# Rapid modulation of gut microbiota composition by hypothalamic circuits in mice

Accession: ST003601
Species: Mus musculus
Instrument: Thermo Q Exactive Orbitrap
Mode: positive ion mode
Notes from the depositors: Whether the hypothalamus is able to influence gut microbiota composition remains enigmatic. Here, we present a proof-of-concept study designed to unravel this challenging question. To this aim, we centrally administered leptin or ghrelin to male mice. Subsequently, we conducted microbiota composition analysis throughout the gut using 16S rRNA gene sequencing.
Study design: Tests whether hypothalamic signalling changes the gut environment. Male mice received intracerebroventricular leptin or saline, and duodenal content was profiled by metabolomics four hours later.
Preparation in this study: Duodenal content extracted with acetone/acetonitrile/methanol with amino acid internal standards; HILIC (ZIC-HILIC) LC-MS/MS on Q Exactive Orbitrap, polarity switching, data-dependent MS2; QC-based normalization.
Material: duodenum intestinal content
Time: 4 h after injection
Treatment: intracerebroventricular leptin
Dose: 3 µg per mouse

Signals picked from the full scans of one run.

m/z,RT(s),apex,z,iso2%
358.2947,323,1.5e6,1,-
132.1018,323,1.3e6,-,-
146.9802,323,9.8e5,-,-
442.3157,323,9.8e5,-,-
200.1644,323,6.1e5,1,-
354.2633,323,5.0e5,-,-
390.3209,323,3.4e5,1,-
445.3346,323,2.8e5,-,-
240.1955,323,2.1e5,-,-
236.1642,323,1.6e5,-,-
170.1175,323,1.4e5,-,-
168.1382,323,1.3e5,-,-
125.1073,323,4.0e4,-,-
112.0869,323,3.7e4,-,-
140.0818,323,3.4e4,-,-
156.0720,323,3.2e4,-,-
382.2583,326,1.3e6,1,-
137.0457,326,1.2e6,-,-
330.2635,326,4.1e5,-,-
72.0808,326,3.3e5,-,-
83.0811,326,2.2e5,-,-
253.0928,326,1.1e5,-,-
357.2129,326,1.0e5,-,-
130.1086,326,9.3e4,-,-
229.1544,326,8.3e4,-,-
866.6250,326,6.1e4,-,-
343.1974,326,5.7e4,-,-
181.1334,326,4.8e4,-,-
392.2537,326,4.7e4,-,-
414.2844,329,1.6e6,-,-
340.2478,329,1.6e6,1,-
412.3053,329,1.5e6,1,-
148.0426,329,1.4e6,-,-
436.3053,329,7.5e5,-,-
416.3003,329,7.0e5,-,-
245.1857,329,6.9e5,-,-
440.3370,329,5.0e5,1,-
328.2477,329,4.0e5,-,-
299.2325,329,3.6e5,-,-
154.1225,329,3.5e5,-,-
380.2426,329,2.0e5,-,-
206.0844,329,1.4e5,-,-
204.1131,329,6.6e4,-,-
424.3051,329,5.8e4,-,-
301.2118,329,5.2e4,-,-
81.0253,329,5.0e4,-,-
220.1000,329,4.2e4,-,-
226.1798,329,4.1e4,-,-
142.0863,329,3.9e4,-,-
168.0654,329,3.7e4,-,-
209.1283,329,3.5e4,-,-
410.2895,333,1.1e6,1,-
398.2896,333,7.3e5,-,-
114.0913,333,5.2e5,1,-
535.3218,333,4.8e5,-,-
426.3212,333,7.6e4,-,-
162.1025,333,7.1e4,-,-
354.2271,333,7.1e4,-,-
214.1800,333,6.2e4,-,-
338.2319,333,5.8e4,-,-
135.0915,333,5.4e4,-,-
769.3642,333,3.1e4,-,-
210.1488,333,3.1e4,-,-
458.3478,336,7.7e5,-,-
312.2165,336,3.4e5,-,-
472.2763,336,1.2e5,-,-
408.2737,336,6.3e4,-,-
147.1146,336,5.8e4,-,-
118.0862,339,6.7e5,-,-
102.1276,339,4.5e5,-,-
498.3240,339,4.5e5,1,-
370.2583,339,3.2e5,-,-
151.0945,339,2.2e5,-,-
123.0916,339,1.4e5,-,-
402.3208,339,1.1e5,-,-
139.1116,339,9.0e4,-,-
152.0705,339,8.1e4,-,-
196.1330,339,7.5e4,-,-
148.1216,339,5.4e4,-,-
247.0922,339,5.2e4,-,-
95.0635,339,4.7e4,-,-
333.1223,339,4.7e4,-,-
126.0203,339,3.9e4,-,-
151.0613,342,1.3e6,-,-
478.3160,342,9.8e5,-,-
83.0577,342,6.0e5,-,-
286.2008,342,5.6e5,-,-
83.0396,342,2.4e5,-,-
86.0962,342,1.2e5,-,-
159.1239,342,9.5e4,-,-
842.6255,342,8.8e4,1,-
158.1175,342,8.7e4,-,-
271.0922,342,7.5e4,-,-
279.1701,342,5.6e4,-,-
111.0917,342,4.0e4,-,-
387.2235,342,3.9e4,-,-
476.3003,346,6.0e5,-,-
274.2008,346,4.2e5,-,-
442.3158,346,4.2e5,-,-
416.3002,346,4.0e5,-,-
